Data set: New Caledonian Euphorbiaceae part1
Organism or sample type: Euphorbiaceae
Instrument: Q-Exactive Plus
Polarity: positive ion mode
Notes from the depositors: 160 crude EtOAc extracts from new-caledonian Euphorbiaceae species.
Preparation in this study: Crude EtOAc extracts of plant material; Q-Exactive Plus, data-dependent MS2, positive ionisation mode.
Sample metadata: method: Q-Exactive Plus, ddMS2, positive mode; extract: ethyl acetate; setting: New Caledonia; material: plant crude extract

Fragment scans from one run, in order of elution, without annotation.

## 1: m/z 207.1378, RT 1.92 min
+++ (above 33% of base peak) at m/z 85.029 / 123.081 / 123.117 / 149.096 / 189.127 / 207.138.
++ (8-33%) at m/z 95.086 / 107.086 / 109.101 / 119.086 / 121.101 / 147.117 / 161.132 / 171.117.

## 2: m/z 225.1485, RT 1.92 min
+++ (above 33% of base peak) at m/z 85.029 / 107.086 / 123.117 / 151.111 / 165.006 / 189.127 / 206.126 / 207.138.
++ (8-33%) at m/z 95.086 / 121.101 / 123.080 / 137.096 / 149.096 / 161.132.

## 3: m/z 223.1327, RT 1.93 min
+++ (above 33% of base peak) at m/z 205.122.
++ (8-33%) at m/z 62.019 / 121.065 / 121.101 / 135.081 / 139.075 / 149.096 / 161.096 / 177.127 / 187.112 / 206.125 / 223.133.
+ (below 8%) at m/z 113.060 / 167.070.

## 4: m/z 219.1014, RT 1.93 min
+++ (above 33% of base peak) at m/z 174.067 / 189.091 / 201.091 / 219.101.
++ (8-33%) at m/z 129.070 / 131.085 / 141.070 / 157.065 / 159.006 / 159.080 / 169.064 / 175.075 / 186.068 / 192.962.

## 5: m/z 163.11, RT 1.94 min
+++ (above 33% of base peak) at m/z 107.086 / 131.049 / 135.117 / 163.111.
++ (8-33%) at m/z 84.960 / 93.070 / 103.054 / 105.070 / 119.086 / 120.089 / 121.101 / 135.080 / 145.101.
+ (below 8%) at m/z 91.054.

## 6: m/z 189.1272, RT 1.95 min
+++ (above 33% of base peak) at m/z 189.127.
++ (8-33%) at m/z 105.070 / 119.085 / 133.101 / 147.080 / 147.116 / 156.093 / 161.096 / 161.132 / 171.116 / 174.104.
+ (below 8%) at m/z 69.034 / 131.085 / 160.088.

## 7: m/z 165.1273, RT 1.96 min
+++ (above 33% of base peak) at m/z 95.049 / 107.086 / 165.127.
++ (8-33%) at m/z 67.055 / 81.070 / 95.086 / 105.070 / 109.065 / 119.086 / 121.101 / 123.081 / 123.117 / 147.080 / 147.117.

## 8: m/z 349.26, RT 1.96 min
+++ (above 33% of base peak) at m/z 114.092 / 334.032.
++ (8-33%) at m/z 96.081 / 209.165 / 228.159.
+ (below 8%) at m/z 69.070 / 113.108 / 115.095 / 132.102 / 226.191 / 227.175 / 322.249 / 335.035.

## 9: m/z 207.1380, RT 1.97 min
+++ (above 33% of base peak) at m/z 95.086 / 123.080 / 149.096.
++ (8-33%) at m/z 67.055 / 85.065 / 105.070 / 107.086 / 119.086 / 121.101 / 147.117 / 161.132 / 165.127 / 189.127 / 207.138.

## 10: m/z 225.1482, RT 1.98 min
+++ (above 33% of base peak) at m/z 69.034 / 95.086 / 107.086 / 121.101 / 123.080 / 137.096 / 147.117 / 149.096 / 151.112 / 161.133 / 163.112 / 165.006 / 189.127 / 207.138.

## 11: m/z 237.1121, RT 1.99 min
+++ (above 33% of base peak) at m/z 69.034 / 149.060 / 167.070 / 167.107 / 237.112.
++ (8-33%) at m/z 71.050 / 125.060 / 139.075 / 149.096 / 177.091 / 191.107 / 195.102 / 209.117 / 219.101.

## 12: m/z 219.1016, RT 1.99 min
+++ (above 33% of base peak) at m/z 174.067 / 189.091 / 201.091 / 219.101.
++ (8-33%) at m/z 129.070 / 131.085 / 141.070 / 157.065 / 159.080 / 169.064 / 175.075 / 186.067 / 190.094.
+ (below 8%) at m/z 191.107.

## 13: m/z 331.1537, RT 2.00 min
+++ (above 33% of base peak) at m/z 137.059 / 151.075 / 174.091 / 227.106 / 282.185 / 299.018 / 300.195 / 316.021.
++ (8-33%) at m/z 95.086 / 163.075 / 189.091 / 253.085 / 253.122 / 255.101.

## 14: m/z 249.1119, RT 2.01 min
+++ (above 33% of base peak) at m/z 131.085 / 159.080 / 187.075 / 204.078 / 249.112.
++ (8-33%) at m/z 129.070 / 143.086 / 157.065 / 161.096 / 171.080 / 189.091 / 199.075 / 216.078 / 231.101.

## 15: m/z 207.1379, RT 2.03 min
+++ (above 33% of base peak) at m/z 95.086 / 119.086 / 123.081 / 149.096 / 161.132 / 189.127 / 207.138.
++ (8-33%) at m/z 105.070 / 107.086 / 121.101 / 123.117 / 147.080 / 147.117 / 163.112.

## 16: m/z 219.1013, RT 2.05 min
+++ (above 33% of base peak) at m/z 174.067 / 189.090 / 201.090 / 219.101.
++ (8-33%) at m/z 129.070 / 131.085 / 141.069 / 157.064 / 159.080 / 169.064 / 175.075 / 186.067 / 190.094.
+ (below 8%) at m/z 158.072.

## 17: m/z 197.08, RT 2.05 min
+++ (above 33% of base peak) at m/z 107.086 / 133.101 / 135.117 / 179.106.
++ (8-33%) at m/z 93.070 / 161.096.
+ (below 8%) at m/z 91.054 / 105.070 / 119.085 / 121.065 / 137.059 / 137.096 / 151.111 / 180.109.

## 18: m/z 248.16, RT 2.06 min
+++ (above 33% of base peak) at m/z 105.070 / 119.086 / 131.085 / 147.117 / 159.080 / 187.075 / 204.078.
++ (8-33%) at m/z 129.070 / 157.065 / 161.096 / 189.091 / 205.085 / 207.138 / 231.101.

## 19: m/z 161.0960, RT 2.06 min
+++ (above 33% of base peak) at m/z 105.070 / 133.101 / 161.096.
++ (8-33%) at m/z 91.055 / 119.086.
+ (below 8%) at m/z 93.070 / 131.086 / 133.065 / 134.104 / 143.085 / 146.072.

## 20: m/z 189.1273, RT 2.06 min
+++ (above 33% of base peak) at m/z 171.116 / 189.127.
++ (8-33%) at m/z 105.070 / 119.086 / 145.101 / 147.080 / 147.117 / 156.093 / 159.117 / 174.104.
+ (below 8%) at m/z 69.034 / 133.101 / 161.096 / 161.132.

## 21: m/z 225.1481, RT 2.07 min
+++ (above 33% of base peak) at m/z 85.029 / 107.086 / 121.101 / 123.080 / 123.117 / 149.096 / 151.111 / 165.006 / 207.138.
++ (8-33%) at m/z 93.070 / 95.086 / 141.091 / 189.127 / 225.148.

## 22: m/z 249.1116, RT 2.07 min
+++ (above 33% of base peak) at m/z 131.085 / 159.080 / 187.075 / 204.078 / 249.112.
++ (8-33%) at m/z 119.086 / 129.070 / 147.117 / 157.065 / 161.096 / 171.080 / 189.091 / 205.085 / 231.101.

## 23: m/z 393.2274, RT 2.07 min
+++ (above 33% of base peak) at m/z 179.106 / 197.117.
++ (8-33%) at m/z 107.086 / 114.091 / 135.117 / 149.023 / 150.027.
+ (below 8%) at m/z 133.101 / 161.096 / 198.121.

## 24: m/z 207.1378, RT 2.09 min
+++ (above 33% of base peak) at m/z 85.029 / 95.086 / 105.070 / 107.086 / 109.065 / 119.086 / 121.101 / 123.080 / 147.117 / 149.096 / 161.132 / 189.127 / 207.138.
++ (8-33%) at m/z 147.080.

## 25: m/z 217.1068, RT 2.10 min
+++ (above 33% of base peak) at m/z 111.044 / 155.070 / 173.081.
++ (8-33%) at m/z 55.055 / 83.050 / 89.060 / 101.060 / 127.075 / 157.011 / 217.107.
+ (below 8%) at m/z 85.065 / 87.044 / 129.055 / 156.073.

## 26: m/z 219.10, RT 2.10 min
+++ (above 33% of base peak) at m/z 174.067 / 189.091 / 201.091 / 219.101.
++ (8-33%) at m/z 129.070 / 131.085 / 141.070 / 156.073 / 157.064 / 158.072 / 159.080 / 169.065 / 175.075 / 186.067.

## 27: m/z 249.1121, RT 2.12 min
+++ (above 33% of base peak) at m/z 131.085 / 147.117 / 159.080 / 187.075 / 204.078 / 249.112.
++ (8-33%) at m/z 105.070 / 119.085 / 129.070 / 157.065 / 161.096 / 171.080 / 189.091 / 231.101.

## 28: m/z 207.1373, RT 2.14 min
+++ (above 33% of base peak) at m/z 85.029 / 95.086 / 105.070 / 107.086 / 109.065 / 119.085 / 121.101 / 123.080 / 123.117 / 147.117 / 149.096 / 161.132 / 189.127 / 207.137.

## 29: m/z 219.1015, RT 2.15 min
+++ (above 33% of base peak) at m/z 174.067 / 189.091 / 201.091 / 219.101.
++ (8-33%) at m/z 129.070 / 131.085 / 141.070 / 157.065 / 159.080 / 169.064 / 175.073 / 186.067 / 190.094 / 202.094.

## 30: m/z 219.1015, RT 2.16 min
+++ (above 33% of base peak) at m/z 174.067 / 189.091 / 201.091 / 219.101.
++ (8-33%) at m/z 129.070 / 131.085 / 141.070 / 157.064 / 159.080 / 169.064 / 175.075 / 186.067.
+ (below 8%) at m/z 158.072 / 190.094.

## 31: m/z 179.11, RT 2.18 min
+++ (above 33% of base peak) at m/z 83.049 / 133.101 / 134.956 / 137.096 / 161.096.
++ (8-33%) at m/z 69.034 / 93.070 / 95.049 / 105.070 / 107.085 / 109.101 / 119.085 / 150.951 / 151.111.

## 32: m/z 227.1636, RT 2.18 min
+++ (above 33% of base peak) at m/z 69.070 / 71.050 / 81.070 / 93.070 / 95.086 / 107.086 / 109.101 / 121.101.
++ (8-33%) at m/z 69.034 / 79.054 / 97.101 / 135.080 / 151.111 / 173.132.

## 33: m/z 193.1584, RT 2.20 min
+++ (above 33% of base peak) at m/z 95.086 / 107.086 / 109.101 / 119.085 / 121.101 / 123.080 / 133.101 / 135.117 / 137.096 / 175.148 / 193.158.
++ (8-33%) at m/z 81.070 / 83.049 / 105.070.

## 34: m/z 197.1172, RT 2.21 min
+++ (above 33% of base peak) at m/z 83.050 / 113.060 / 137.096.
++ (8-33%) at m/z 69.034 / 71.050 / 95.050 / 107.086 / 109.065 / 109.102 / 133.101 / 141.055 / 151.112 / 179.107 / 197.118.

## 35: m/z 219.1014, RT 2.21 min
+++ (above 33% of base peak) at m/z 174.068 / 189.091 / 201.091 / 219.102.
++ (8-33%) at m/z 129.070 / 131.086 / 141.070 / 157.065 / 159.081 / 169.065 / 175.073 / 186.068 / 190.095 / 202.095.

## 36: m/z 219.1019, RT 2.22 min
+++ (above 33% of base peak) at m/z 174.067 / 189.090 / 201.090 / 219.101.
++ (8-33%) at m/z 129.069 / 131.085 / 141.069 / 157.064 / 159.080 / 169.064 / 175.075 / 186.067.
+ (below 8%) at m/z 158.072 / 190.094.

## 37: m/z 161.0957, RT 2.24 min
+++ (above 33% of base peak) at m/z 105.070 / 133.101 / 161.096.
++ (8-33%) at m/z 91.054 / 119.085.
+ (below 8%) at m/z 93.070 / 118.065 / 131.085 / 133.065 / 134.104 / 143.085 / 146.072.

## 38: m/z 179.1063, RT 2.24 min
+++ (above 33% of base peak) at m/z 133.101 / 179.107.
++ (8-33%) at m/z 93.070 / 105.070 / 107.086 / 161.096.
+ (below 8%) at m/z 91.055 / 109.101 / 119.086 / 121.065 / 134.956 / 135.117 / 137.096 / 151.112.

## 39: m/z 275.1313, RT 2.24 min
+++ (above 33% of base peak) at m/z 79.022 / 179.107 / 197.117.
++ (8-33%) at m/z 64.087 / 114.092 / 133.101 / 135.117 / 161.096.
+ (below 8%) at m/z 64.090 / 107.086 / 134.979 / 138.055 / 187.040 / 233.043.

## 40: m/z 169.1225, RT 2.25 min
+++ (above 33% of base peak) at m/z 81.070 / 95.086 / 109.065 / 109.101 / 111.081 / 123.117 / 169.122.
++ (8-33%) at m/z 71.050 / 95.049 / 107.086 / 121.101 / 125.096 / 139.112 / 151.112.

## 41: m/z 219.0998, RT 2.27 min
+++ (above 33% of base peak) at m/z 174.067 / 189.091 / 201.091 / 219.101.
++ (8-33%) at m/z 129.070 / 131.085 / 135.080 / 141.070 / 157.065 / 159.080 / 159.117 / 169.065 / 175.075 / 186.067.

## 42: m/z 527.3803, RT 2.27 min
+++ (above 33% of base peak) at m/z 114.091 / 228.159.
++ (8-33%) at m/z 245.186 / 341.243.
+ (below 8%) at m/z 96.081 / 113.107 / 209.165 / 227.175 / 322.248 / 340.259 / 358.270.

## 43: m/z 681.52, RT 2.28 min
+++ (above 33% of base peak) at m/z 114.091 / 209.165 / 228.159 / 322.247 / 323.252.
++ (8-33%) at m/z 96.081 / 115.095 / 210.168 / 226.191 / 229.163 / 342.246 / 436.336 / 549.421 / 681.516.

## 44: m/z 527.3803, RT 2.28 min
+++ (above 33% of base peak) at m/z 114.091 / 228.159.
++ (8-33%) at m/z 115.095 / 245.186 / 341.242.
+ (below 8%) at m/z 96.081 / 113.108 / 209.165 / 227.175 / 229.163 / 322.248 / 340.259 / 342.246 / 358.270.

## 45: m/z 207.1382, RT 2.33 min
+++ (above 33% of base peak) at m/z 107.086.
++ (8-33%) at m/z 93.070 / 105.070 / 119.086 / 123.081 / 147.081 / 151.075 / 161.133 / 165.091 / 189.128 / 207.138.
+ (below 8%) at m/z 79.055 / 91.055 / 121.101.

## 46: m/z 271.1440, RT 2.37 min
+++ (above 33% of base peak) at m/z 214.074 / 271.144.
++ (8-33%) at m/z 215.081.

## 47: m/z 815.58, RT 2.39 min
+++ (above 33% of base peak) at m/z 814.578 / 815.581.

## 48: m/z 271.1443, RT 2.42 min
+++ (above 33% of base peak) at m/z 214.074 / 271.144.
++ (8-33%) at m/z 215.081.
+ (below 8%) at m/z 64.117.

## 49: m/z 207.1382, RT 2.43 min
+++ (above 33% of base peak) at m/z 171.117 / 189.128 / 207.138.
++ (8-33%) at m/z 83.050 / 105.070 / 107.086 / 119.049 / 119.086 / 121.101 / 123.081 / 145.101 / 147.117 / 149.096 / 161.133.

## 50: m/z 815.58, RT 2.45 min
+++ (above 33% of base peak) at m/z 815.582.
+ (below 8%) at m/z 141.030 / 229.904 / 297.109 / 334.387 / 538.607.

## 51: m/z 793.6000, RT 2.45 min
+++ (above 33% of base peak) at m/z 114.092 / 209.165 / 228.159 / 322.249.
++ (8-33%) at m/z 96.081 / 210.168 / 226.191 / 323.255 / 339.275 / 341.243 / 435.332 / 452.360 / 548.418 / 793.598.

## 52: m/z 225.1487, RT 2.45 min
+++ (above 33% of base peak) at m/z 85.029 / 107.086 / 123.117 / 151.112 / 207.138.
++ (8-33%) at m/z 99.044 / 109.065 / 109.102 / 121.101 / 123.081 / 137.096 / 149.096 / 151.076 / 163.112.

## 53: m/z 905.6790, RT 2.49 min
+++ (above 33% of base peak) at m/z 114.091 / 209.165 / 228.159 / 322.248 / 341.243 / 435.332 / 905.679.
++ (8-33%) at m/z 96.081 / 226.191 / 339.275 / 452.359 / 454.327 / 548.417 / 565.443.

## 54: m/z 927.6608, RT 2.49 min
+++ (above 33% of base peak) at m/z 927.660.
+ (below 8%) at m/z 96.775.

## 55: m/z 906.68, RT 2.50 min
+++ (above 33% of base peak) at m/z 114.091 / 209.165 / 228.159 / 322.248 / 341.243.
++ (8-33%) at m/z 96.081 / 226.191 / 323.253 / 339.275 / 435.332 / 436.334 / 452.359 / 548.419 / 906.682.

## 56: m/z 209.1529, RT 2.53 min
+++ (above 33% of base peak) at m/z 107.086 / 109.101 / 121.101 / 149.096 / 149.132 / 173.132 / 191.143 / 209.153.
++ (8-33%) at m/z 93.070 / 109.065 / 133.101 / 135.117 / 151.112 / 163.148.

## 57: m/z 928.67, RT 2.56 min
+++ (above 33% of base peak) at m/z 927.660 / 928.663.

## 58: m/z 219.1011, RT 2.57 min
+++ (above 33% of base peak) at m/z 174.067 / 189.090 / 201.090 / 219.101.
++ (8-33%) at m/z 129.070 / 131.085 / 141.069 / 157.064 / 159.080 / 169.064 / 175.074 / 186.067.
+ (below 8%) at m/z 158.072 / 191.070.

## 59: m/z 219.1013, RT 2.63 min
+++ (above 33% of base peak) at m/z 159.080 / 174.067 / 189.090 / 201.090 / 219.101.
++ (8-33%) at m/z 129.070 / 131.085 / 141.070 / 157.064 / 158.072 / 159.116 / 169.064 / 175.075 / 186.067.

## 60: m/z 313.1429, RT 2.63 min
+++ (above 33% of base peak) at m/z 137.060 / 151.075 / 189.091.
++ (8-33%) at m/z 91.055 / 119.049 / 129.070 / 157.065 / 174.067 / 221.096 / 249.091 / 253.122.
+ (below 8%) at m/z 95.049 / 114.091 / 175.075.

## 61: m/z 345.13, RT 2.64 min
+++ (above 33% of base peak) at m/z 114.091 / 253.086 / 285.112 / 313.034 / 330.037.
++ (8-33%) at m/z 137.060 / 161.060 / 203.070 / 221.059 / 225.091 / 267.101 / 285.041 / 314.039 / 315.013.

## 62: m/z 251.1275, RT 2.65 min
+++ (above 33% of base peak) at m/z 83.050.
++ (8-33%) at m/z 55.055 / 163.075 / 167.070.
+ (below 8%) at m/z 57.071 / 125.060 / 139.075 / 191.106 / 209.117 / 251.127.

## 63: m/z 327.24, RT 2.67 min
+++ (above 33% of base peak) at m/z 114.092.
++ (8-33%) at m/z 137.060 / 203.070 / 253.086 / 285.112 / 309.112.
+ (below 8%) at m/z 96.081 / 115.095 / 209.165 / 221.060 / 225.091 / 228.159 / 267.101 / 295.096.

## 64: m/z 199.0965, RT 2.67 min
+++ (above 33% of base peak) at m/z 57.034 / 111.081 / 113.023 / 125.060 / 199.096.
++ (8-33%) at m/z 57.071 / 93.070 / 97.065 / 121.065 / 125.096 / 135.080 / 139.039 / 139.075 / 153.091.

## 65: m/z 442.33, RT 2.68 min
+++ (above 33% of base peak) at m/z 114.091.
++ (8-33%) at m/z 227.175 / 228.159 / 245.186 / 341.242.
+ (below 8%) at m/z 96.081 / 113.107 / 115.095 / 132.102 / 197.164 / 209.164 / 340.259 / 358.269.

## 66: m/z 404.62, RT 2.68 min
+++ (above 33% of base peak) at m/z 114.091.
++ (8-33%) at m/z 96.081 / 209.164 / 228.159.
+ (below 8%) at m/z 69.070 / 113.107 / 115.095 / 226.191 / 227.175 / 281.046 / 322.248 / 323.057.

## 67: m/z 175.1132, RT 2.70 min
+++ (above 33% of base peak) at m/z 157.101 / 175.112.
++ (8-33%) at m/z 105.070 / 119.086 / 133.101.
+ (below 8%) at m/z 81.070 / 91.055 / 95.086 / 119.049 / 129.070 / 142.078 / 147.044 / 147.080 / 147.117.

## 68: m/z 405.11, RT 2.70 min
+++ (above 33% of base peak) at m/z 114.092.
++ (8-33%) at m/z 96.081 / 209.165 / 228.160.
+ (below 8%) at m/z 69.071 / 113.108 / 115.095 / 167.070 / 226.192 / 227.176 / 281.046 / 295.063 / 322.249 / 323.058.

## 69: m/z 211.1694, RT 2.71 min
+++ (above 33% of base peak) at m/z 71.050 / 105.070 / 107.086.
++ (8-33%) at m/z 81.070 / 93.070 / 95.086 / 109.101 / 119.086 / 123.117 / 125.096 / 133.101 / 135.117 / 137.060 / 175.148.

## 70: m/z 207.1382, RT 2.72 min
+++ (above 33% of base peak) at m/z 149.097 / 189.128 / 207.139.
++ (8-33%) at m/z 105.071 / 107.086 / 119.086 / 121.102 / 123.081 / 147.081 / 147.118 / 151.076 / 161.133 / 165.128 / 171.118.

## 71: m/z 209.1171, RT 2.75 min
+++ (above 33% of base peak) at m/z 107.086 / 121.065 / 121.101 / 131.085 / 145.101 / 149.096 / 163.111 / 191.106 / 209.117.
++ (8-33%) at m/z 71.050 / 79.055 / 93.070 / 95.049 / 105.070.

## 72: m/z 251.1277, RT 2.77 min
+++ (above 33% of base peak) at m/z 83.050.
++ (8-33%) at m/z 55.055 / 57.071 / 121.101 / 163.075 / 167.070 / 191.107 / 251.128.
+ (below 8%) at m/z 107.086 / 125.060 / 131.085 / 145.101 / 163.111 / 191.143.

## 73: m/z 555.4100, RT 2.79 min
+++ (above 33% of base peak) at m/z 114.091 / 228.159.
++ (8-33%) at m/z 209.165 / 227.175 / 245.185 / 299.054 / 341.242.
+ (below 8%) at m/z 96.081 / 226.191 / 322.248 / 340.258 / 358.269 / 453.343 / 454.329.

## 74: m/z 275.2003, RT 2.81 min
+++ (above 33% of base peak) at m/z 91.055 / 105.070 / 119.086 / 133.101 / 147.117 / 275.200.
++ (8-33%) at m/z 67.055 / 81.070 / 93.070 / 95.086 / 107.086 / 131.086 / 145.101 / 159.117.

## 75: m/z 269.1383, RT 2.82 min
+++ (above 33% of base peak) at m/z 57.070 / 81.070 / 83.049 / 127.075 / 167.070.
++ (8-33%) at m/z 55.055 / 57.034 / 67.055 / 69.070 / 93.070 / 95.086 / 107.085 / 199.096 / 213.054.

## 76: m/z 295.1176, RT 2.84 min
+++ (above 33% of base peak) at m/z 151.039 / 231.101 / 259.096.
++ (8-33%) at m/z 69.070 / 81.070 / 95.086 / 109.101 / 114.091 / 137.059 / 163.076 / 203.070 / 215.107 / 241.085 / 277.106.

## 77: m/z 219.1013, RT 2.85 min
+++ (above 33% of base peak) at m/z 131.085 / 159.080 / 174.067 / 189.090 / 201.090 / 219.101.
++ (8-33%) at m/z 129.070 / 141.069 / 145.101 / 157.064 / 159.116 / 169.064 / 173.132 / 175.075.

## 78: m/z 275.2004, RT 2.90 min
+++ (above 33% of base peak) at m/z 81.070 / 91.054 / 93.070 / 95.085 / 105.070 / 119.085 / 133.101 / 145.101 / 147.116 / 275.199.
++ (8-33%) at m/z 55.055 / 107.085 / 131.085 / 159.116.

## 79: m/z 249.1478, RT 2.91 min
+++ (above 33% of base peak) at m/z 93.070 / 105.070 / 107.085 / 119.085 / 121.101 / 131.085 / 145.100 / 159.080 / 161.095 / 189.090 / 189.126 / 203.142 / 231.137 / 249.147.

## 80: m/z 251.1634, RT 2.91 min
+++ (above 33% of base peak) at m/z 83.049 / 177.090.
++ (8-33%) at m/z 55.055 / 81.070 / 95.086 / 107.085 / 119.085 / 131.085 / 137.059 / 145.101 / 149.096 / 167.070 / 187.147 / 233.152.

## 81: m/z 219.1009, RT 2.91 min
+++ (above 33% of base peak) at m/z 131.083 / 159.078 / 174.064 / 189.087 / 201.087 / 219.098.
++ (8-33%) at m/z 95.084 / 133.099 / 141.067 / 145.098 / 157.062 / 159.114 / 175.072 / 201.160.

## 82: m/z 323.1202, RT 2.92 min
+++ (above 33% of base peak) at m/z 131.046 / 133.062 / 135.041 / 161.056 / 323.120.
++ (8-33%) at m/z 121.062 / 145.061 / 149.056 / 308.097.
+ (below 8%) at m/z 105.068 / 173.056 / 187.071 / 263.100 / 293.109.

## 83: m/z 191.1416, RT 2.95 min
+++ (above 33% of base peak) at m/z 107.085 / 109.101 / 121.100 / 131.084 / 133.100 / 135.079 / 173.131 / 191.141.
++ (8-33%) at m/z 71.049 / 105.069 / 145.100 / 147.116 / 149.095 / 149.131.

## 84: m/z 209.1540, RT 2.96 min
+++ (above 33% of base peak) at m/z 109.065.
++ (8-33%) at m/z 95.086 / 107.086 / 109.101 / 121.101 / 123.081 / 135.081 / 151.112 / 173.133 / 191.143 / 209.154.
+ (below 8%) at m/z 81.070 / 133.101 / 149.096.

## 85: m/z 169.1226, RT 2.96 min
+++ (above 33% of base peak) at m/z 123.117.
++ (8-33%) at m/z 81.070 / 151.112.
+ (below 8%) at m/z 95.086 / 124.120 / 169.122.

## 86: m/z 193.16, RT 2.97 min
+++ (above 33% of base peak) at m/z 95.086 / 105.070 / 107.086 / 109.101 / 119.086 / 121.101 / 123.081 / 133.101 / 135.117 / 137.096 / 175.148 / 193.159.
++ (8-33%) at m/z 81.070 / 83.050.

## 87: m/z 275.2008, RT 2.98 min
+++ (above 33% of base peak) at m/z 81.070 / 91.055 / 93.070 / 95.086 / 105.070 / 107.086 / 119.086 / 133.101 / 147.117 / 275.200.
++ (8-33%) at m/z 55.055 / 67.055 / 131.086 / 145.101.

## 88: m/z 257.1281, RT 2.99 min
+++ (above 33% of base peak) at m/z 228.089 / 229.098 / 229.133 / 242.105 / 257.128.
++ (8-33%) at m/z 122.060 / 164.070 / 184.111 / 197.083 / 200.094 / 201.138 / 202.122 / 212.107 / 230.117.

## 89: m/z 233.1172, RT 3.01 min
+++ (above 33% of base peak) at m/z 137.060 / 189.091 / 215.107.
++ (8-33%) at m/z 81.070 / 97.065 / 109.065 / 163.075 / 177.091 / 190.094 / 191.107 / 233.117.
+ (below 8%) at m/z 175.075 / 187.112 / 205.122.

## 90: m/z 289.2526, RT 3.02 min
+++ (above 33% of base peak) at m/z 69.070 / 81.070 / 93.070 / 95.050 / 95.086 / 107.086 / 109.101 / 119.086 / 121.101 / 123.117 / 133.101 / 135.117 / 147.117 / 289.252.

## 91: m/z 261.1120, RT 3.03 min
+++ (above 33% of base peak) at m/z 189.091 / 201.091 / 219.101.
++ (8-33%) at m/z 141.070 / 159.080 / 169.064 / 174.067 / 186.067 / 261.111.
+ (below 8%) at m/z 131.085 / 157.064 / 170.072 / 191.107 / 202.094.
